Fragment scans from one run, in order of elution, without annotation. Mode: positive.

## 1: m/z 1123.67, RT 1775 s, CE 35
{"mass_to_charge": [994.61,995.61,1037.56,1065.64,1066.61,1067.72,1105.64,1106.66,1107.60], "rel": [0.07,0.05,0.04,1.00,0.57,0.20,0.24,0.15,0.05]}

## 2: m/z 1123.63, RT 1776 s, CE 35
{"mass_to_charge": [994.57,995.60,1037.66,1065.65,1066.63,1067.59,1095.62,1105.67,1106.67,1107.61], "rel": [0.06,0.04,0.05,1.00,0.63,0.16,0.03,0.23,0.14,0.05]}

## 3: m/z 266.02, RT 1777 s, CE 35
{"mass_to_charge": [249.02], "rel": [1.00]}

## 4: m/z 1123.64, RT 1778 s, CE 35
{"mass_to_charge": [994.59,995.60,1037.64,1065.66,1066.63,1067.69,1095.64,1105.71,1106.65,1107.73], "rel": [0.07,0.04,0.03,1.00,0.61,0.17,0.04,0.24,0.16,0.04]}

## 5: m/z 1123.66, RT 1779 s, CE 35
{"mass_to_charge": [863.48,994.55,995.48,1065.60,1066.62,1067.61,1095.71,1105.64,1106.58,1107.77], "rel": [0.03,0.07,0.03,1.00,0.55,0.19,0.04,0.23,0.15,0.05]}

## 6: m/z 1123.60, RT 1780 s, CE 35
{"mass_to_charge": [994.57,995.55,1037.66,1065.57,1066.59,1067.64,1095.61,1105.64,1106.65,1107.74], "rel": [0.09,0.03,0.03,1.00,0.62,0.18,0.04,0.24,0.14,0.05]}

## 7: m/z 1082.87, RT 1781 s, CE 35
{"mass_to_charge": [929.34,1014.25,1019.93,1033.62,1036.58,1039.02,1039.89,1042.54,1043.62,1046.49,1047.62,1051.14,1052.30,1053.55,1054.47,1055.50,1056.53,1057.55,1058.48,1059.36,1060.93,1061.85,1062.90,1064.25,1065.41,1067.93,1069.18,1070.00], "rel": [0.11,0.12,0.19,0.12,0.20,0.35,0.12,0.85,0.25,0.24,0.30,0.45,0.27,0.47,0.41,0.66,0.21,0.33,1.00,0.33,0.38,0.39,0.26,0.49,0.25,0.65,0.23,0.19]}

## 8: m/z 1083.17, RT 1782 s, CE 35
{"mass_to_charge": [1013.10,1032.38,1035.63,1036.32,1037.18,1042.54,1043.76,1048.61,1050.05,1050.85,1051.74,1052.76,1054.14,1054.99,1055.88,1056.81,1057.85,1058.59,1059.39,1060.83,1063.48,1064.16,1065.16,1066.39,1067.20,1068.39,1069.44,1070.43], "rel": [0.25,0.30,0.31,0.49,0.29,1.00,0.25,0.23,0.33,0.26,0.70,0.22,0.75,0.24,0.57,0.37,0.29,0.57,0.52,0.51,0.39,0.37,0.23,0.32,0.81,0.24,0.67,0.23]}

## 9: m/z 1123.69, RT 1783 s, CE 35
{"mass_to_charge": [994.56,995.51,1037.59,1065.58,1066.63,1067.61,1095.63,1105.62,1106.65,1107.65], "rel": [0.08,0.04,0.04,1.00,0.62,0.21,0.04,0.23,0.15,0.05]}

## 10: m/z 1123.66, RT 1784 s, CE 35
{"mass_to_charge": [994.60,995.59,1037.62,1065.60,1066.61,1067.61,1095.67,1105.64,1106.67,1107.73], "rel": [0.10,0.04,0.03,1.00,0.65,0.22,0.04,0.23,0.17,0.05]}

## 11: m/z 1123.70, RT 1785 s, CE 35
{"mass_to_charge": [863.49,994.56,995.70,1065.61,1066.62,1067.70,1095.68,1105.63,1106.70,1107.62], "rel": [0.04,0.07,0.06,1.00,0.66,0.22,0.04,0.23,0.15,0.06]}

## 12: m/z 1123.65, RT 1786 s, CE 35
{"mass_to_charge": [994.62,995.65,1037.59,1065.58,1066.59,1067.70,1095.61,1105.63,1106.67,1107.73], "rel": [0.08,0.04,0.04,1.00,0.61,0.21,0.04,0.26,0.16,0.06]}

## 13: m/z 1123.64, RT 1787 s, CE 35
{"mass_to_charge": [994.55,995.65,1037.63,1038.67,1065.65,1066.63,1067.64,1095.72,1105.65,1106.71,1107.66], "rel": [0.09,0.04,0.04,0.03,1.00,0.63,0.19,0.04,0.25,0.16,0.05]}

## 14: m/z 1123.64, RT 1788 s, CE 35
{"mass_to_charge": [863.47,994.58,995.64,1037.60,1065.64,1066.66,1067.71,1095.66,1105.68,1106.67,1107.72], "rel": [0.03,0.07,0.04,0.04,1.00,0.61,0.18,0.04,0.22,0.13,0.04]}

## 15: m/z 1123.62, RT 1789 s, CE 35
{"mass_to_charge": [994.55,995.57,1065.63,1066.64,1067.69,1105.64,1106.66,1107.77], "rel": [0.06,0.04,1.00,0.56,0.18,0.20,0.15,0.06]}

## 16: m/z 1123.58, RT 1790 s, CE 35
{"mass_to_charge": [994.55,995.57,1037.63,1065.60,1066.66,1067.65,1095.63,1105.67,1106.68,1107.74], "rel": [0.08,0.04,0.04,1.00,0.61,0.18,0.03,0.27,0.16,0.05]}

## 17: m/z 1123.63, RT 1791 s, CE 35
{"mass_to_charge": [994.58,995.65,1037.66,1065.62,1066.61,1067.59,1095.64,1096.64,1105.65,1106.73,1107.89], "rel": [0.06,0.04,0.04,1.00,0.59,0.20,0.04,0.04,0.24,0.13,0.05]}

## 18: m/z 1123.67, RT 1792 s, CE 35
{"mass_to_charge": [994.65,995.65,1037.66,1065.63,1066.64,1067.73,1095.68,1105.72,1106.68,1107.75], "rel": [0.07,0.05,0.05,1.00,0.54,0.19,0.03,0.21,0.15,0.04]}

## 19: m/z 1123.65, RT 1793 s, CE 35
{"mass_to_charge": [994.50,995.53,1037.70,1065.60,1066.65,1067.65,1095.67,1105.64,1106.65,1107.73], "rel": [0.07,0.05,0.03,1.00,0.57,0.21,0.04,0.24,0.15,0.04]}

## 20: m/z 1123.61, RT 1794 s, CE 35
{"mass_to_charge": [863.44,994.60,995.63,1037.59,1065.63,1066.63,1067.60,1095.62,1105.64,1106.66,1107.62], "rel": [0.03,0.07,0.04,0.04,1.00,0.59,0.20,0.04,0.27,0.15,0.03]}

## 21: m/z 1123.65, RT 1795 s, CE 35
{"mass_to_charge": [994.67,995.58,1037.58,1038.62,1065.65,1066.64,1067.72,1095.65,1105.65,1106.67,1107.75], "rel": [0.06,0.05,0.03,0.03,1.00,0.64,0.18,0.04,0.22,0.15,0.05]}

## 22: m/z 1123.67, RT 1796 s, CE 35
{"mass_to_charge": [994.63,995.67,1037.66,1065.64,1066.64,1067.71,1095.64,1105.61,1106.69,1107.73], "rel": [0.07,0.06,0.03,1.00,0.61,0.19,0.04,0.24,0.16,0.04]}

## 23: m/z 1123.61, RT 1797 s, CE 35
{"mass_to_charge": [994.52,995.62,1037.64,1065.66,1066.66,1067.69,1095.63,1105.66,1106.63,1107.80], "rel": [0.08,0.04,0.03,1.00,0.59,0.18,0.04,0.22,0.14,0.05]}

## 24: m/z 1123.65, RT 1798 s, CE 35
{"mass_to_charge": [994.62,995.64,1037.65,1065.65,1066.63,1067.75,1095.67,1105.64,1106.68,1107.66], "rel": [0.07,0.04,0.03,1.00,0.57,0.18,0.04,0.21,0.13,0.04]}

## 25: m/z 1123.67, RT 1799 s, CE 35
{"mass_to_charge": [994.71,995.71,1037.71,1065.63,1066.66,1067.74,1095.74,1105.72,1106.73,1107.82], "rel": [0.07,0.04,0.03,1.00,0.62,0.23,0.03,0.22,0.18,0.07]}

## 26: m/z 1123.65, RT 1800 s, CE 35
{"mass_to_charge": [994.54,995.63,1038.60,1065.61,1066.62,1067.64,1105.66,1106.69,1107.84], "rel": [0.08,0.05,0.03,1.00,0.67,0.22,0.22,0.16,0.04]}

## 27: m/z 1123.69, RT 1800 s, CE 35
{"mass_to_charge": [994.64,995.63,1037.70,1065.62,1066.62,1067.67,1095.59,1105.63,1106.69,1107.67], "rel": [0.08,0.05,0.03,1.00,0.66,0.16,0.04,0.22,0.14,0.05]}

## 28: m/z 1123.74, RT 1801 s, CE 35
{"mass_to_charge": [994.58,995.59,1065.61,1066.58,1067.70,1095.66,1105.62,1106.68,1107.70], "rel": [0.08,0.03,1.00,0.63,0.20,0.04,0.25,0.13,0.04]}

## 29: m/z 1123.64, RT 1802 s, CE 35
{"mass_to_charge": [994.56,995.56,1037.62,1065.63,1066.63,1067.63,1095.65,1105.62,1106.64,1107.70], "rel": [0.07,0.04,0.04,1.00,0.57,0.16,0.03,0.23,0.14,0.05]}

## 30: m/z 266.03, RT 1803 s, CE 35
{"mass_to_charge": [249.05], "rel": [1.00]}

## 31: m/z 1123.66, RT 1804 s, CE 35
{"mass_to_charge": [994.48,995.71,1037.66,1038.68,1065.58,1066.61,1067.71,1095.55,1105.58,1106.61,1107.72], "rel": [0.08,0.04,0.04,0.04,1.00,0.60,0.20,0.03,0.24,0.14,0.07]}

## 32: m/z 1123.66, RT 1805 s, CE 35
{"mass_to_charge": [994.60,995.62,1037.67,1065.64,1066.65,1067.72,1095.65,1105.69,1106.68,1107.71], "rel": [0.07,0.04,0.04,1.00,0.64,0.18,0.03,0.25,0.14,0.05]}

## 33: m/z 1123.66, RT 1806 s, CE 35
{"mass_to_charge": [994.64,995.69,1037.62,1065.67,1066.64,1067.63,1105.69,1106.66,1107.62], "rel": [0.07,0.04,0.03,1.00,0.60,0.19,0.25,0.15,0.05]}

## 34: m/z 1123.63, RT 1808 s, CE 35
{"mass_to_charge": [994.51,995.59,1037.63,1065.62,1066.66,1067.62,1095.64,1105.65,1106.71,1107.69], "rel": [0.06,0.05,0.04,1.00,0.58,0.18,0.04,0.22,0.15,0.06]}

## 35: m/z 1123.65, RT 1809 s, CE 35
{"mass_to_charge": [994.56,995.55,1037.64,1065.65,1066.64,1067.66,1095.66,1105.67,1106.66,1107.74], "rel": [0.06,0.06,0.03,1.00,0.57,0.16,0.03,0.24,0.15,0.05]}

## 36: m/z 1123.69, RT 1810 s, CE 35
{"mass_to_charge": [994.61,995.70,1037.64,1065.65,1066.63,1067.61,1095.64,1105.66,1106.66,1107.78], "rel": [0.07,0.04,0.03,1.00,0.58,0.18,0.04,0.22,0.15,0.04]}

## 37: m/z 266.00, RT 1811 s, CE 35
{"mass_to_charge": [249.12], "rel": [1.00]}

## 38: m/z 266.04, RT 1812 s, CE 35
{"mass_to_charge": [249.06], "rel": [1.00]}

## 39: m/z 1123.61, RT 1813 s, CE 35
{"mass_to_charge": [994.53,995.61,1065.61,1066.60,1067.62,1095.59,1105.60,1106.63,1107.79], "rel": [0.07,0.04,1.00,0.60,0.20,0.03,0.22,0.15,0.05]}

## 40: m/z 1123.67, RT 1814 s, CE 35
{"mass_to_charge": [994.59,995.64,1037.63,1065.61,1066.58,1067.70,1095.60,1105.61,1106.65,1107.76], "rel": [0.08,0.04,0.03,1.00,0.66,0.22,0.03,0.23,0.17,0.05]}

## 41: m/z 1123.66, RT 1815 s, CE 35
{"mass_to_charge": [994.61,995.55,1037.57,1065.61,1066.59,1067.68,1095.59,1105.65,1106.60,1107.63], "rel": [0.08,0.04,0.03,1.00,0.59,0.21,0.04,0.23,0.15,0.05]}

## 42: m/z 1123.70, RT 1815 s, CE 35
{"mass_to_charge": [994.57,995.56,1037.63,1065.59,1066.65,1067.59,1095.70,1105.60,1106.66,1107.80], "rel": [0.07,0.05,0.04,1.00,0.60,0.20,0.04,0.24,0.17,0.04]}

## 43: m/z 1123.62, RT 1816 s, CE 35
{"mass_to_charge": [994.61,995.56,1037.61,1065.62,1066.64,1067.66,1095.55,1105.60,1106.63,1107.68], "rel": [0.07,0.04,0.04,1.00,0.62,0.19,0.04,0.22,0.16,0.05]}

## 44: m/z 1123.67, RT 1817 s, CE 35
{"mass_to_charge": [994.59,995.59,1037.62,1065.62,1066.64,1067.69,1105.62,1106.68,1107.79], "rel": [0.06,0.05,0.03,1.00,0.58,0.18,0.24,0.16,0.04]}

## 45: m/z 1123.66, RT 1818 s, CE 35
{"mass_to_charge": [994.64,995.54,1037.70,1065.58,1066.59,1067.71,1095.60,1105.61,1106.67,1107.81], "rel": [0.06,0.04,0.03,1.00,0.61,0.20,0.03,0.26,0.15,0.06]}

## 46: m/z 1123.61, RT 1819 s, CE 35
{"mass_to_charge": [994.57,995.63,1037.64,1065.64,1066.63,1067.63,1095.56,1105.66,1106.68,1107.78], "rel": [0.08,0.06,0.03,1.00,0.56,0.18,0.04,0.21,0.14,0.04]}

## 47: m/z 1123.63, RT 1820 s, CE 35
{"mass_to_charge": [994.63,995.64,1065.65,1066.64,1067.57,1095.59,1105.65,1106.67,1107.74], "rel": [0.07,0.04,1.00,0.61,0.15,0.04,0.22,0.14,0.05]}

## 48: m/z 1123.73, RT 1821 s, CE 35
{"mass_to_charge": [994.54,995.56,1037.62,1065.63,1066.64,1067.62,1095.60,1105.66,1106.72,1107.81], "rel": [0.07,0.04,0.03,1.00,0.62,0.21,0.03,0.22,0.17,0.03]}

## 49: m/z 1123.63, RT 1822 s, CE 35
{"mass_to_charge": [994.57,995.56,1037.66,1065.60,1066.60,1067.72,1095.61,1105.62,1106.67,1107.80], "rel": [0.08,0.04,0.04,1.00,0.61,0.17,0.03,0.24,0.16,0.06]}

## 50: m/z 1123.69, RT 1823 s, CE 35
{"mass_to_charge": [994.60,995.68,1065.64,1066.64,1067.70,1095.60,1105.64,1106.65,1107.63], "rel": [0.08,0.05,1.00,0.63,0.19,0.04,0.22,0.16,0.07]}

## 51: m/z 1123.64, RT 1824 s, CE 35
{"mass_to_charge": [994.60,995.66,1038.70,1065.63,1066.70,1067.64,1095.74,1105.65,1106.66,1107.71], "rel": [0.08,0.05,0.03,1.00,0.75,0.21,0.03,0.28,0.18,0.08]}

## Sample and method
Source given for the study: Lotus japonicus
Mass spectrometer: LTQ-FT (Thermo Fisher Scientific)
Sample: tissue: stem; ecotype: MG-20; organism: Lotus japonicus
Title: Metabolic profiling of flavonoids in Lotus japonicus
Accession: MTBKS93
